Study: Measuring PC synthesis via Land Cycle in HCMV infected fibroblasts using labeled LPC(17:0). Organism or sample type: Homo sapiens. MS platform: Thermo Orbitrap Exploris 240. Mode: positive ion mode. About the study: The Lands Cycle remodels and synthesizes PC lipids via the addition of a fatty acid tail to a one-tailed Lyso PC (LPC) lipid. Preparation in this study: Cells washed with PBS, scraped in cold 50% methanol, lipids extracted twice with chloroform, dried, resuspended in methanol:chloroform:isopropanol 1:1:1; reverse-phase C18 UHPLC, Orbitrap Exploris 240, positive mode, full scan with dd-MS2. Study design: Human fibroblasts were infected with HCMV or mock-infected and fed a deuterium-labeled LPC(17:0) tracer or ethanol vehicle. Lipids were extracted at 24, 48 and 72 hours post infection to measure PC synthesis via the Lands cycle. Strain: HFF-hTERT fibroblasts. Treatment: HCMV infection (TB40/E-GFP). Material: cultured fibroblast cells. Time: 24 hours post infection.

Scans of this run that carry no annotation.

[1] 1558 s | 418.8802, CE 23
strong (>30%): 202.0775
medium (5-30%): 58.0768 58.9488 63.0960 72.9789 90.9763 228.9361

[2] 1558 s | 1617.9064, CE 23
strong (>30%): 202.0780
medium (5-30%): 161.1398 251.0081 286.1471 299.2529 434.3203 473.9030 513.5500 1482.8134

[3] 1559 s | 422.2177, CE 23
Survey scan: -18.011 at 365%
strong (>30%): 202.0777
medium (5-30%): 229.1301 249.0312 258.2746

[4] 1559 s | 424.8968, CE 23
strong (>30%): 202.0782
medium (5-30%): 85.9986 88.9450 244.3006 385.6965

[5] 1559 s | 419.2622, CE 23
strong (>30%): 202.0776
medium (5-30%): 68.0455 77.8912 116.0123 140.8567 224.7745 342.7003 399.4459 413.6635

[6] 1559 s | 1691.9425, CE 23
strong (>30%): 202.0779 424.8592 957.3737
medium (5-30%): 152.8111 311.2408 313.3168 397.4569 437.0120 447.6906 1496.6249

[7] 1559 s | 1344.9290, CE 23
strong (>30%): 202.0778 845.7592
medium (5-30%): 228.1663 443.0588 1137.5166

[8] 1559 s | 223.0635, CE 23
strong (>30%): 202.0776 223.0637

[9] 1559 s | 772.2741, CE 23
strong (>30%): 202.0784 239.0965
medium (5-30%): 127.0321 229.8773 241.9594 750.9974

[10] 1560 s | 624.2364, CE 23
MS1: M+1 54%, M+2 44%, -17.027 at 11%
strong (>30%): 202.0782 295.1032
medium (5-30%): 88.9782 239.0941 320.2204 343.0371 345.2352 369.1224 402.1176 470.3908

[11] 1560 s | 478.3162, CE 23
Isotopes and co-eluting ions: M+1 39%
strong (>30%): 54.0180 202.0780 403.7437
medium (5-30%): 141.0223 169.9586 216.1552 347.7399

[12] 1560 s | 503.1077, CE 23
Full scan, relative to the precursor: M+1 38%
strong (>30%): 202.0781 281.0515 299.0611 415.0367
medium (5-30%): 75.9519 98.9107 149.0452 251.1723 267.9574 277.7594

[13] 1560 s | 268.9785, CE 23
strong (>30%): 202.0781
medium (5-30%): 66.9370 80.9441 96.9942 173.2071 202.8174

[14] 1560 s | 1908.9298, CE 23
strong (>30%): 165.1704 202.0780 203.0827 275.8553 276.0880 335.7245 607.2289 731.8633 852.0518 1089.8219

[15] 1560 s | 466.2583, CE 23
strong (>30%): 202.0780
medium (5-30%): 86.1159 93.0652 201.2591 254.0877

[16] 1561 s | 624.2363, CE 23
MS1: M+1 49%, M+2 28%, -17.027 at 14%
strong (>30%): 197.8968 202.0780 215.1812 291.2720 574.1669

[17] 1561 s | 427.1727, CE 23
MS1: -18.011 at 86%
strong (>30%): 202.0774 427.1719
medium (5-30%): 73.0751 308.1071

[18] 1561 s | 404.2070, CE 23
strong (>30%): 202.0777
medium (5-30%): 90.9165 103.0067 158.1055 214.9291 240.7361

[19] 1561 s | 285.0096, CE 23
strong (>30%): 202.0777 213.2429
medium (5-30%): 65.0620 150.0055 171.1740

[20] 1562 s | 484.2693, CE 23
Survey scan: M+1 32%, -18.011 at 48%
strong (>30%): 202.0777 484.2745
medium (5-30%): 62.9703 79.1006 185.9684 203.0834 231.0282 239.0440 270.7935 278.8609

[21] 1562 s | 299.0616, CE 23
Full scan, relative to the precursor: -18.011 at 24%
strong (>30%): 202.0780 281.0525 299.0617
medium (5-30%): 159.8380 193.2003 203.0826 270.9421

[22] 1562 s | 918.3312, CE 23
strong (>30%): 202.0784
medium (5-30%): 104.0127 117.1388 144.0190 234.1889 285.9802 302.3245 421.7350

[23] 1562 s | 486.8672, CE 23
strong (>30%): 202.0778
medium (5-30%): 58.9957 71.8984 194.0686 391.1477

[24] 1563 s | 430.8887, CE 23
strong (>30%): 202.0778 361.0257
medium (5-30%): 203.0812 207.1588 233.0548 266.2123 270.3113 292.9163 343.0127

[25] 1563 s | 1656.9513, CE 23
strong (>30%): 202.0780 1208.3335
medium (5-30%): 231.0369 372.0182 448.8670 819.5641 829.1343 839.7335 1000.9423 1049.7705

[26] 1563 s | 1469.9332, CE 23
strong (>30%): 202.0782 229.2401 757.8814 984.5198 1326.9301
medium (5-30%): 162.8147 189.9673 272.1084 384.9891 669.2563

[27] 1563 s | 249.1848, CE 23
strong (>30%): 202.0780 249.1848
medium (5-30%): 58.8064 69.8104 74.6695 80.4719 83.6387 100.6800 103.8097 152.7865

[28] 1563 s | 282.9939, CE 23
strong (>30%): 82.8661 133.0497 202.0778 203.0815
medium (5-30%): 179.0842 203.1852

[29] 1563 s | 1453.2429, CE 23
strong (>30%): 202.0780 1256.4626 1401.2971
medium (5-30%): 155.9477

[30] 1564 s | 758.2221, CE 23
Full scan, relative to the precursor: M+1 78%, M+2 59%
strong (>30%): 281.0509 299.0617 355.0700 359.0286 415.0365 429.0886 503.1075
medium (5-30%): 202.0775 221.0845 239.0948

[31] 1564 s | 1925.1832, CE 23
strong (>30%): 202.0777
medium (5-30%): 201.5555 216.9394 303.5431 782.6723 849.8239

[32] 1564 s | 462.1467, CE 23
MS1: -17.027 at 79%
strong (>30%): 202.0780
medium (5-30%): 61.4321 73.1106 108.6085 208.5305 220.6097 282.0673 293.4592

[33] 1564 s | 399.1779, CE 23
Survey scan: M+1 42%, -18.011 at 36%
strong (>30%): 399.1779
medium (5-30%): 202.0776
weak (<5%): 150.8567 156.9818 220.0789 266.9675

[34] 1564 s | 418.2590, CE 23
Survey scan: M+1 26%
strong (>30%): 202.0778 228.9378
medium (5-30%): 88.9780 233.7810 235.8192 237.1466 292.1080

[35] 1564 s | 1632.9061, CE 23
strong (>30%): 202.0776
medium (5-30%): 176.8004 201.4607 217.3397 227.5186 238.4498 298.7503 352.9087 508.7028 864.1962

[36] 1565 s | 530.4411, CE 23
strong (>30%): 202.0778
medium (5-30%): 65.0507 74.9251 76.9455 101.9709 208.1125 274.2385 331.2578 380.4413 495.4938

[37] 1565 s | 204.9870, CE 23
strong (>30%): 202.0775 204.9873
medium (5-30%): 88.9783 125.1338 126.1198 174.1403 197.2366

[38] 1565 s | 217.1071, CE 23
strong (>30%): 155.0708 202.0782 217.1068
medium (5-30%): 52.9345 90.9519 97.8861 130.0040 203.0819

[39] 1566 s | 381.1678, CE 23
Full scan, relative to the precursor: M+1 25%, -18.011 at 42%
strong (>30%): 202.0783 381.1675
medium (5-30%): 55.8664 58.1354 63.3763 71.3842 75.2367 114.0851 126.6306 235.3828

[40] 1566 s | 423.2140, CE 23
strong (>30%): 202.0775 423.2142
medium (5-30%): 53.0135 89.9611 254.8361

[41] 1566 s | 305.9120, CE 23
strong (>30%): 202.0776
medium (5-30%): 114.0319 184.0887 210.1050 301.7773

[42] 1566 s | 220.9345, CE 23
strong (>30%): 90.9767 202.0782
medium (5-30%): 57.0568 151.8587

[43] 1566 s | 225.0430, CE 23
strong (>30%): 202.0778 225.0432
medium (5-30%): 83.9784 88.9780 119.0353 173.9898 203.0817 208.7946

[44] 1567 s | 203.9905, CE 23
strong (>30%): 202.0776 203.9907
medium (5-30%): 46.9778 121.0131

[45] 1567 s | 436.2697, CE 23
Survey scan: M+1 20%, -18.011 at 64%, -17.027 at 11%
strong (>30%): 202.0778
medium (5-30%): 86.0534 120.1526 228.1674

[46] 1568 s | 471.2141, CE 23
strong (>30%): 202.0776 471.2148
medium (5-30%): 67.0877 223.2125 232.1203 240.0810 270.8553

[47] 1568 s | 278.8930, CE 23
strong (>30%): 202.0774
medium (5-30%): 78.0005 86.9068 109.1322 112.0490 123.0309 135.0220 190.2116

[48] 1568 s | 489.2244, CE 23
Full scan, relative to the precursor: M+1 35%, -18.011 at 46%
strong (>30%): 202.0771 489.2250
medium (5-30%): 53.0326 85.8996 172.9653 261.1295 410.6978

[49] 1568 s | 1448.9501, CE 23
strong (>30%): 202.0781
medium (5-30%): 228.9366 290.7786

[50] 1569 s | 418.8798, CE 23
strong (>30%): 202.0773
medium (5-30%): 65.8721 87.6988 95.2251 128.4377 164.7486 168.5925 200.1231 230.6513 289.1509

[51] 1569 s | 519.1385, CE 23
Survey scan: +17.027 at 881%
strong (>30%): 165.0827 202.0781 299.0608
medium (5-30%): 68.9328 124.0912 263.3244 266.1277 395.1299 458.2233

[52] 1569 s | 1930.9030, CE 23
strong (>30%): 202.0775
medium (5-30%): 165.6112 233.8424 236.1488 249.5399 283.4970 423.3497 617.0956 857.9472 1755.6593

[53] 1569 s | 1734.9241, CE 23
strong (>30%): 202.0783
medium (5-30%): 184.1742 200.8446 274.7195 453.8162 495.2845 697.8171

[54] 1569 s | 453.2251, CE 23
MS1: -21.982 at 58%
strong (>30%): 202.0775 453.2260
medium (5-30%): 54.9220 98.1128 107.9924 199.0840 323.2220 347.7686 386.2537 427.1588

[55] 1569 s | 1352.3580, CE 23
strong (>30%): 202.0771
medium (5-30%): 257.8067 965.0726 991.6713 1114.8690

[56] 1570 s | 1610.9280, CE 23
strong (>30%): 202.0782
medium (5-30%): 180.5904 206.1588 243.8957 283.7607 419.7283 512.4688 733.5649 1109.4808 1366.4490

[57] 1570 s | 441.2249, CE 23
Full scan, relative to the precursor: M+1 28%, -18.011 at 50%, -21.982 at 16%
strong (>30%): 441.2248
medium (5-30%): 160.9858 202.0776 389.3440
weak (<5%): 51.0448 91.0090 106.9421 185.8084 203.0805

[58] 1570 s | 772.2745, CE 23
strong (>30%): 137.0535 149.8278 201.2039 202.0780 274.2302 374.0367 751.6187
medium (5-30%): 354.9683

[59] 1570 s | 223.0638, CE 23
strong (>30%): 202.0777 223.0633
medium (5-30%): 59.0438 68.0429 86.0542

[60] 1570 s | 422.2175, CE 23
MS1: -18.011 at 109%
strong (>30%): 202.0778
medium (5-30%): 69.9841 80.0760 117.0944 147.0665 187.1096 235.0403 244.3002 381.2576 416.4348

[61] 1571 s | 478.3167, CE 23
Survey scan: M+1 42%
strong (>30%): 202.0778
medium (5-30%): 75.9763 105.9256 153.9202 264.2194 298.9736 464.4646

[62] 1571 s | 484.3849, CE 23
strong (>30%): 202.0778
medium (5-30%): 68.9394 80.0445 85.9614 106.0758 113.9434 364.6624 438.5303

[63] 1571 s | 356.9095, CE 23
strong (>30%): 91.0573 202.0780 225.2494 287.0087
medium (5-30%): 68.0193

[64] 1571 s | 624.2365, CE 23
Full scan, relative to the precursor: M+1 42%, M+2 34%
strong (>30%): 202.0777
medium (5-30%): 153.1440 165.1513 280.0379 354.2212 397.2007

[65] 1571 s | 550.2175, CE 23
strong (>30%): 202.0782 516.3381
medium (5-30%): 235.2186 279.9485 406.7898

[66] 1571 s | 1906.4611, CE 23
strong (>30%): 202.0777
medium (5-30%): 163.2752 194.9679 207.2120 272.5328 356.3051 437.3248 891.3285 1769.4275

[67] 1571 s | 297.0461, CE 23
strong (>30%): 202.0776 297.0459
medium (5-30%): 64.5704 77.5324 78.0026 87.3289 106.2568 108.3874 180.3036 224.5726

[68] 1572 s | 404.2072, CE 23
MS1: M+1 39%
strong (>30%): 202.0775
medium (5-30%): 51.9341 60.9953 81.8679 188.1233 189.9188 308.9414 330.7215

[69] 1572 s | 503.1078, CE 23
strong (>30%): 202.0777 299.0617 415.0366
medium (5-30%): 185.8831 281.0518 304.9821 307.1392 359.0298 419.9588 421.6878

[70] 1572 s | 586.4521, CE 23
strong (>30%): 202.0777
medium (5-30%): 62.1812 74.3772 94.5289 110.6453 124.3145 190.6279 244.1113 323.9636 395.5539

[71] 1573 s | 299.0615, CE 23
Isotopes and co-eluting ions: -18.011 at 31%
strong (>30%): 202.0782
medium (5-30%): 123.1204 151.1308 225.1276 229.2786 266.1642 283.0908 299.0634

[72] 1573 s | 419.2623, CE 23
strong (>30%): 202.0775
medium (5-30%): 52.9037 53.0005 206.0582 284.9095 350.8909 370.7306

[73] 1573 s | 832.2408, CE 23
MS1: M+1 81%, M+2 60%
strong (>30%): 202.0775 355.0699
medium (5-30%): 107.9670 221.0846 239.0951 281.0522 299.0627 359.0289 415.0375 429.0882

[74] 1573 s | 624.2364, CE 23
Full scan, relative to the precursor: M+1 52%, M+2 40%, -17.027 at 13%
strong (>30%): 202.0778 404.1552
medium (5-30%): 124.0816 143.9194 221.7704

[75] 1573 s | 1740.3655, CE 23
strong (>30%): 202.0780 998.7819 1633.7462
medium (5-30%): 174.6837 195.4651 244.4867 295.9089 366.5729 429.6703 614.9569

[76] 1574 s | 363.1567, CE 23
strong (>30%): 202.0778 233.0549 363.1569
medium (5-30%): 69.1012 160.8139 195.0198 260.8179

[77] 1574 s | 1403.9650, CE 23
strong (>30%): 202.0780
medium (5-30%): 148.9343 286.9829 561.8163 566.1215 662.7079 738.0341 865.5415

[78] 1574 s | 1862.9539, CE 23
strong (>30%): 202.0782 1329.1262
medium (5-30%): 191.5254 226.9638 1113.8912 1776.1511

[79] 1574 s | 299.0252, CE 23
strong (>30%): 202.0780
medium (5-30%): 151.0426 233.0779 264.0040

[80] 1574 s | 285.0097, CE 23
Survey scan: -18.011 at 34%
strong (>30%): 202.0778
medium (5-30%): 96.0541

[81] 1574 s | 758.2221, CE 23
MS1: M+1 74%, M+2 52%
strong (>30%): 299.0618 355.0701 359.0282 415.0369 429.0883 503.1078
medium (5-30%): 167.0559 202.0774 239.0957 281.0499

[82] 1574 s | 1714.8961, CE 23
strong (>30%): 202.0779
medium (5-30%): 334.2552 451.9961 824.8301 902.2453 1011.2157 1192.0012 1559.6581 1634.6743 1683.6760

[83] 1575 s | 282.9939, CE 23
strong (>30%): 56.1871 199.4101 202.0778
medium (5-30%): 56.9115 65.5941 72.1454 87.5140 91.1322

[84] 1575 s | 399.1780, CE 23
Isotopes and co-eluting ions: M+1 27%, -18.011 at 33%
strong (>30%): 399.1780
medium (5-30%): 202.0783
weak (<5%): 62.8901 104.0437 157.8609 248.0343 296.7542 329.4013

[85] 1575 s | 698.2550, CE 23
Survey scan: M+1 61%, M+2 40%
strong (>30%): 202.0776 295.1026 369.1220
medium (5-30%): 114.8631 221.0847 223.2834 236.2082 239.0951 326.0378 654.6537

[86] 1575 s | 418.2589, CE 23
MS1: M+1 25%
strong (>30%): 202.0778 208.7771 282.9023
medium (5-30%): 92.8936 116.9318 242.9356

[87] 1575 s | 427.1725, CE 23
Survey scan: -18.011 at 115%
strong (>30%): 202.0782 427.1728
medium (5-30%): 53.2079 60.1692 87.5258 145.5650 154.2424 205.5847 324.5491 390.8089

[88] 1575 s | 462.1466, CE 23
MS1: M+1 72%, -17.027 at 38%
strong (>30%): 202.0781 442.0049
medium (5-30%): 121.9032 126.8383 439.9518 451.8279

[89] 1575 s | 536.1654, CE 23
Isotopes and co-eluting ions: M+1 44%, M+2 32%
strong (>30%): 202.0776 299.0615 415.0372 503.1078
medium (5-30%): 72.9849 148.8734 213.9607 219.0436 281.0522 331.1745

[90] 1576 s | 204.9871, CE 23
strong (>30%): 202.0776 204.9869
medium (5-30%): 88.9783 103.8721

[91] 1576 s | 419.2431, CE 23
strong (>30%): 202.0776
medium (5-30%): 52.0204 76.0786 80.1073 97.9989 158.1306

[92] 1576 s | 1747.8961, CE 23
strong (>30%): 202.0777
medium (5-30%): 194.6074 203.0844 236.3918 254.4138 258.2565 643.2534 900.4202

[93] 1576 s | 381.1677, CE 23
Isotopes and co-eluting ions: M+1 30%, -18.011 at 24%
strong (>30%): 381.1671
medium (5-30%): 158.9077 202.0779 265.0042

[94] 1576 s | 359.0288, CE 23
strong (>30%): 202.0778
medium (5-30%): 67.9950 87.8652 112.9396 124.1629 203.0834 253.9713 289.0546 324.1390

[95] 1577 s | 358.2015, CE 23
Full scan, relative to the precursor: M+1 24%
strong (>30%): 202.0777
medium (5-30%): 105.0792 157.8244 333.1400

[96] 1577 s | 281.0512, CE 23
strong (>30%): 202.0779 281.0519
medium (5-30%): 69.9069 112.0590 132.0207 211.7572

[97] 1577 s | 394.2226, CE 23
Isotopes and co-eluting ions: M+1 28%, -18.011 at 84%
strong (>30%): 202.0780
medium (5-30%): 63.9878 119.0504 159.8548 193.0423 209.9007 219.2186 275.1603

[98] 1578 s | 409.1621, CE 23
strong (>30%): 78.9948 88.9781 202.0782 318.7921 409.1630
medium (5-30%): 71.0402 231.9566 343.8386

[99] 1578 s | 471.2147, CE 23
strong (>30%): 202.0777 471.2140
medium (5-30%): 95.1076 158.1462 254.3133 372.8109

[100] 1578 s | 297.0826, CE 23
strong (>30%): 202.0781
medium (5-30%): 106.0553 115.1408
